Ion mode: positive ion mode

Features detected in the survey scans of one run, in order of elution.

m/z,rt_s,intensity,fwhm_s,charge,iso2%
128.958,693,1.9e1,9,-,-
261.229,694,5.8e1,4,-,-
505.264,694,4.5e1,9,-,-
110.021,694,2.6e1,19,-,-
982.562,694,2.4e1,5,-,-
527.245,694,2.9e1,11,-,-
558.167,695,1.9e1,4,-,-
139.990,695,2.6e1,7,-,-
184.990,695,2.0e1,3,-,-
100.512,696,3.1e1,26,-,-
112.521,696,1.2e1,3,-,-
480.299,696,3.8e1,3,-,-
651.228,696,1.4e1,7,-,-
467.146,696,1.3e1,4,-,-
488.262,697,5.6e1,8,-,-
158.968,697,3.0e1,12,-,-
460.284,697,2.3e1,3,-,-
113.022,697,1.2e1,5,-,-
528.223,697,1.1e1,4,-,-
635.213,697,2.1e1,5,-,-
334.257,698,2.9e1,9,-,-
115.969,698,2.7e1,3,-,-
143.962,698,2.4e1,9,-,-
229.051,698,1.8e1,4,-,-
335.161,698,1.8e1,4,-,-
452.252,699,3.4e1,6,-,-
534.216,699,1.3e1,5,-,-
201.012,699,1.1e1,8,-,-
101.076,700,1.4e1,4,-,-
1026.614,700,1.3e1,3,-,-
635.223,700,2.0e1,5,-,-
560.191,701,1.4e1,6,-,-
111.526,701,2.1e1,4,-,-
598.321,701,1.8e1,5,-,-
261.225,702,5.0e1,5,-,-
280.241,702,4.9e1,15,-,-
289.636,702,1.5e1,4,-,-
523.293,702,5.1e1,6,-,-
580.284,702,3.8e1,4,-,-
102.095,702,1.1e1,6,-,-
412.210,703,3.3e1,5,-,-
569.247,703,1.8e1,5,-,-
287.628,703,1.4e1,3,-,-
637.221,703,1.0e1,5,-,-
546.369,703,3.5e1,5,-,-
243.216,703,2.3e1,3,-,-
596.316,703,1.6e1,6,-,-
113.024,703,1.1e1,5,-,-
354.275,704,4.1e1,5,-,-
100.015,704,1.4e1,3,-,-
112.522,704,1.4e1,6,-,-
201.017,704,1.2e1,5,-,-
494.332,704,1.2e1,3,-,-
433.248,705,5.6e1,5,-,-
143.967,705,2.6e1,6,-,-
101.073,705,1.3e1,4,-,-
111.984,705,1.2e1,6,-,-
489.146,705,1.1e1,5,-,-
115.972,705,1.3e1,4,-,-
515.336,705,1.2e1,5,-,-
597.300,706,3.8e1,4,-,-
568.238,706,1.6e1,6,-,-
184.991,706,3.2e1,14,-,-
508.289,706,2.0e1,4,-,-
333.242,706,1.1e1,3,-,-
490.274,707,3.0e1,6,-,-
113.967,707,2.9e1,6,-,-
155.001,707,2.5e1,9,-,-
434.253,707,1.9e1,5,-,-
102.093,707,1.4e1,6,-,-
113.018,708,1.5e1,10,-,-
141.964,709,5.7e1,9,-,-
597.314,709,4.8e1,7,1,-
338.282,710,2.6e1,9,-,-
186.978,710,2.5e1,4,-,-
165.989,710,1.5e1,6,-,-
508.289,711,2.0e1,8,-,-
128.959,711,1.8e1,10,-,-
145.960,711,1.5e1,3,-,-
498.405,713,5.4e1,5,-,-
467.370,713,4.7e1,3,-,-
511.387,714,2.4e1,7,-,-
572.441,714,4.2e1,14,-,-
313.242,715,5.3e1,5,-,-
468.390,715,5.3e1,20,-,-
322.300,715,3.0e1,6,-,-
349.308,715,1.8e1,5,-,-
481.378,715,1.2e1,5,-,-
158.967,715,2.9e1,22,-,-
512.410,716,2.6e1,8,-,-
141.966,716,6.2e1,3,-,-
402.304,716,5.4e1,5,-,-
467.364,716,4.5e1,3,-,-
459.329,716,3.5e1,4,-,-
503.364,716,1.6e1,7,-,-
533.365,717,2.3e1,7,-,-
269.219,717,1.2e1,5,-,-
358.270,717,3.2e1,12,-,-
485.390,718,3.4e1,8,-,-
145.959,718,1.5e1,7,-,-
313.246,718,5.8e1,3,-,-
352.315,718,3.4e1,8,-,-
572.454,718,2.9e1,7,-,-
184.986,718,2.5e1,4,-,-
243.895,718,1.5e1,5,-,-
128.956,718,1.4e1,8,-,-
397.340,719,4.2e1,11,-,-
411.360,719,3.3e1,10,-,-
381.342,719,2.8e1,7,-,-
154.998,719,2.0e1,4,-,-
415.305,719,6.1e1,8,-,-
597.300,719,3.7e1,5,-,-
393.335,719,2.9e1,5,-,-
482.416,719,1.2e1,5,-,-
528.412,720,6.3e1,5,-,-
110.022,720,2.7e1,10,-,-
140.997,720,2.0e1,8,-,-
586.461,720,1.1e1,5,-,-
415.225,720,1.9e1,3,-,-
201.014,720,1.7e1,6,-,-
459.334,721,3.2e1,5,-,-
313.242,721,5.0e1,4,-,-
436.288,721,2.7e1,4,-,-
456.294,721,1.7e1,4,-,-
184.993,722,2.3e1,3,-,-
305.277,722,2.2e1,4,-,-
489.150,722,1.8e1,4,-,-
277.189,723,5.0e1,7,-,-
402.298,723,3.6e1,7,-,-
507.276,723,3.4e1,4,-,-
437.349,723,2.7e1,3,-,-
112.522,723,2.1e1,10,-,-
182.976,723,2.9e1,6,-,-
542.430,723,2.8e1,9,-,-
381.347,724,2.9e1,6,-,-
467.372,724,2.6e1,4,-,-
434.258,724,1.6e1,5,-,-
165.991,724,1.0e1,6,-,-
459.343,724,3.2e1,4,-,-
598.284,724,1.5e1,5,-,-
113.021,724,1.5e1,7,-,-
469.396,724,1.5e1,3,-,-
616.456,724,1.3e1,9,-,-
393.330,725,4.1e1,10,-,-
415.231,725,3.9e1,4,-,-
115.968,725,2.8e1,17,-,-
111.526,725,3.4e1,6,-,-
489.163,725,1.7e1,6,-,-
442.365,725,1.1e1,3,-,-
139.994,726,3.4e1,7,-,-
158.961,726,2.4e1,5,-,-
446.328,726,2.3e1,6,-,-
130.971,726,1.2e1,11,-,-
485.397,726,3.4e1,4,-,-
394.358,726,3.2e1,11,-,-
529.419,726,2.6e1,5,-,-
141.003,726,1.9e1,7,-,-
145.964,726,1.3e1,5,-,-
292.259,728,1.1e1,5,-,-
444.331,728,1.5e1,6,-,-
485.390,729,2.9e1,7,-,-
480.303,729,1.4e1,6,-,-
436.297,729,1.3e1,4,-,-
486.137,729,1.1e1,3,-,-
313.248,729,4.3e1,9,-,-
580.302,729,2.5e1,6,-,-
322.300,729,2.4e1,7,-,-
455.300,730,6.0e1,7,-,-
261.239,730,2.2e1,8,-,-
223.995,730,1.1e1,4,-,-
100.014,730,1.2e1,8,-,-
371.289,731,5.7e1,8,-,-
467.357,731,2.6e1,4,-,-
397.343,731,2.2e1,5,-,-
488.371,731,1.8e1,3,-,-
441.374,732,3.0e1,5,-,-
411.365,732,2.4e1,4,-,-
165.988,732,1.5e1,4,-,-
438.386,733,1.9e1,6,-,-
113.018,733,1.7e1,5,-,-
141.003,734,2.4e1,4,-,-
532.392,734,1.6e1,5,-,-
139.991,734,3.9e1,11,-,-
128.959,734,1.5e1,4,-,-
350.326,735,2.2e1,6,-,-
433.239,735,3.9e1,10,-,-
327.259,735,2.6e1,8,-,-
458.357,735,1.1e1,4,-,-
580.312,736,2.4e1,5,-,-
165.997,736,1.1e1,4,-,-
455.300,736,5.4e1,4,-,-
261.233,736,1.9e1,3,-,-
434.236,736,1.3e1,5,-,-
145.951,736,1.3e1,5,-,-
143.961,737,2.9e1,11,-,-
524.370,737,1.6e1,5,-,-
138.985,737,1.3e1,7,-,-
579.300,738,5.7e1,9,-,-
498.369,738,3.7e1,5,-,-
156.997,738,1.0e1,4,-,-
262.158,738,1.1e1,6,-,-
556.447,739,2.1e1,4,-,-
100.512,739,4.4e1,38,-,-
112.525,741,1.7e1,3,-,-
493.315,741,1.5e1,4,-,-
480.309,741,3.2e1,6,-,-
349.299,742,2.3e1,8,-,-
371.285,742,3.1e1,6,-,-
113.966,743,3.3e1,7,-,-
158.965,744,2.8e1,6,-,-
513.441,744,1.3e1,5,-,-
100.017,745,1.1e1,11,-,-
100.013,745,1.3e1,9,-,-
184.990,746,4.2e1,18,-,-
517.378,746,2.0e1,4,-,-
600.473,746,1.8e1,6,-,-
101.076,746,1.2e1,4,-,-
128.958,747,1.5e1,11,-,-
115.973,747,2.2e1,3,-,-
243.897,749,1.6e1,5,-,-
165.989,749,1.6e1,10,-,-
156.993,749,1.1e1,9,-,-
336.270,749,1.1e1,4,-,-
112.518,750,2.7e1,4,-,-
154.973,750,2.0e1,6,-,-
101.073,752,1.8e1,12,-,-
158.007,752,1.1e1,4,-,-
517.375,752,3.1e1,4,-,-
340.364,753,3.3e1,3,-,-
481.321,753,1.3e1,6,-,-
245.888,753,1.0e1,5,-,-
468.401,754,5.0e1,6,1,10
556.443,754,2.7e1,9,-,-
117.964,754,1.2e1,3,-,-
139.994,755,6.1e1,48,-,-
556.459,755,3.3e1,5,-,-
113.019,755,2.5e1,19,-,-
241.891,755,2.2e1,4,-,-
156.991,755,1.2e1,3,-,-
125.972,755,1.1e1,7,-,-
473.352,756,5.8e1,7,-,-
149.029,756,3.2e1,12,-,-
113.969,756,2.8e1,17,-,-
145.961,756,1.5e1,7,-,-
512.420,757,5.6e1,15,1,-
182.987,757,2.7e1,5,-,-
408.354,758,1.1e1,5,-,-
141.963,758,5.4e1,7,-,-
429.325,759,6.4e1,6,-,-
517.382,759,2.8e1,8,-,-
474.360,760,2.5e1,4,-,-
495.412,760,1.7e1,4,-,-
468.396,760,6.4e1,5,-,-
491.284,760,4.2e1,8,-,-
451.359,760,3.2e1,7,-,-
201.012,760,1.1e1,6,-,-
140.997,761,2.4e1,7,-,-
125.964,761,1.3e1,3,-,-
338.286,761,4.8e1,17,-,-
117.963,761,1.1e1,5,-,-
469.400,762,1.6e1,11,-,-
128.958,762,1.1e1,8,-,-
452.387,762,2.6e1,6,-,-
489.269,762,2.3e1,14,-,-
509.298,763,6.1e1,6,-,-
424.368,763,4.1e1,9,-,-
531.283,763,2.0e1,5,-,-
512.428,764,3.9e1,5,-,-
158.964,764,2.5e1,4,-,-
110.022,765,3.1e1,47,-,-
113.017,765,2.3e1,10,-,-
510.284,765,1.8e1,4,-,-
468.402,765,4.7e1,4,-,-
438.391,765,2.4e1,8,-,-
473.342,766,5.9e1,5,-,-
243.889,766,2.2e1,5,-,-
137.977,766,1.2e1,7,-,-
468.390,766,5.1e1,8,-,-
394.359,766,1.9e1,3,-,-
184.991,767,4.2e1,8,-,-
451.371,767,2.4e1,3,-,-
338.281,768,5.0e1,7,-,-
407.345,768,4.2e1,4,-,-
433.235,768,1.1e1,4,-,-
408.369,769,2.9e1,7,-,-
491.289,769,2.3e1,6,-,-
510.299,769,2.1e1,5,-,-
433.247,770,1.6e1,3,-,-
117.958,770,1.2e1,2,-,-
408.375,771,3.9e1,7,-,-
430.336,771,2.6e1,10,-,-
141.969,772,5.6e1,9,-,-
363.323,772,4.0e1,6,-,-
245.887,772,1.8e1,4,-,-
101.513,772,1.2e1,3,-,-
125.971,772,1.1e1,5,-,-
145.958,772,2.3e1,12,-,-
473.349,773,4.9e1,7,-,-
111.523,773,4.5e1,26,-,-
143.966,773,4.3e1,55,-,-
112.521,773,2.6e1,12,-,-
100.016,773,1.6e1,8,-,-
141.000,773,2.7e1,4,-,-
101.077,774,1.4e1,6,-,-
385.301,775,5.1e1,21,-,-
100.512,775,5.4e1,25,-,-
142.996,775,1.3e1,9,-,-
243.896,776,1.8e1,5,-,-
531.280,776,1.6e1,6,-,-
110.023,776,3.2e1,11,-,-
424.375,776,2.3e1,6,-,-
115.967,777,2.9e1,10,-,-
510.334,777,2.6e1,4,-,-
509.291,778,3.7e1,3,-,-
711.476,778,1.5e1,6,-,-
113.968,778,2.9e1,22,-,-
113.020,780,2.4e1,28,-,-
145.965,780,1.3e1,7,-,-
570.467,781,2.1e1,6,-,-
493.167,781,2.0e1,6,-,-
319.292,781,1.4e1,6,-,-
491.171,781,2.5e1,7,-,-
614.484,782,1.6e1,4,-,-
144.987,782,1.1e1,9,-,-
100.511,782,4.5e1,12,-,-
340.371,783,2.7e1,7,-,-
141.002,783,2.1e1,5,-,-
335.270,783,2.1e1,6,-,-
436.263,783,1.4e1,3,-,-
101.076,783,1.9e1,11,-,-
531.402,784,3.5e1,5,-,-
100.013,784,1.7e1,7,-,-
140.994,784,1.9e1,5,-,-
549.406,784,1.4e1,5,-,-
184.991,785,4.9e1,13,-,-
491.178,785,3.9e1,3,-,-
869.499,785,2.3e1,4,-,-
224.003,785,2.3e1,5,-,-
117.964,785,1.3e1,7,-,-
435.258,785,6.3e1,18,-,-
341.278,785,2.2e1,6,-,-
112.520,786,2.2e1,18,-,-
489.185,786,1.7e1,8,-,-
154.971,786,1.4e1,5,-,-
492.173,786,1.2e1,4,-,-
263.246,787,4.2e1,5,-,-
243.893,787,2.8e1,10,-,-
241.885,787,2.0e1,4,-,-
142.998,787,1.4e1,8,-,-
263.240,788,3.7e1,11,-,-
711.490,788,1.8e1,5,-,-
145.962,788,1.5e1,6,-,-
364.346,788,1.4e1,5,-,-
110.023,789,2.6e1,19,-,-
243.889,789,2.2e1,5,-,-
100.016,789,1.8e1,8,-,-
184.994,789,4.5e1,4,-,-
140.997,789,2.7e1,6,-,-
442.366,789,1.4e1,2,-,-
139.993,790,5.9e1,22,-,-
509.409,790,1.6e1,4,-,-
115.969,790,2.8e1,24,-,-
186.987,790,2.5e1,4,-,-
532.422,790,1.9e1,4,-,-
869.507,791,1.7e1,4,-,-
113.965,792,1.9e1,6,-,-
917.513,793,5.3e1,7,-,-
113.020,793,2.7e1,16,-,-
165.985,793,1.7e1,3,-,-
489.182,793,1.5e1,4,-,-
530.189,793,1.3e1,2,-,-
541.185,794,4.5e1,4,-,-
141.000,794,3.5e1,4,-,-
536.197,794,2.5e1,6,-,-
540.197,794,2.9e1,3,-,-
919.507,794,1.8e1,5,-,-
711.203,794,1.7e1,5,-,-
562.318,794,1.3e1,9,-,-
512.224,794,1.1e1,4,-,-
158.968,795,1.9e1,6,-,-
641.121,795,1.3e1,5,-,-
182.973,795,3.0e1,5,-,-
1023.488,795,1.3e1,5,-,-
304.976,796,2.5e1,5,-,-
241.888,796,2.1e1,4,-,-
526.437,796,3.5e1,8,-,-
101.072,796,2.1e1,3,-,-
436.269,796,1.4e1,5,-,-
541.195,797,6.0e1,22,-,-
302.981,797,5.5e1,5,-,-
578.203,797,3.1e1,7,-,-
145.966,797,1.8e1,5,-,-
493.165,797,1.5e1,5,-,-
284.918,797,1.3e1,5,-,-
290.617,798,4.5e1,8,-,-
491.171,798,3.3e1,12,-,-
1021.478,798,2.3e1,7,-,-
975.433,798,1.3e1,4,-,-
540.199,798,4.5e1,9,-,-
473.269,798,3.8e1,4,-,-
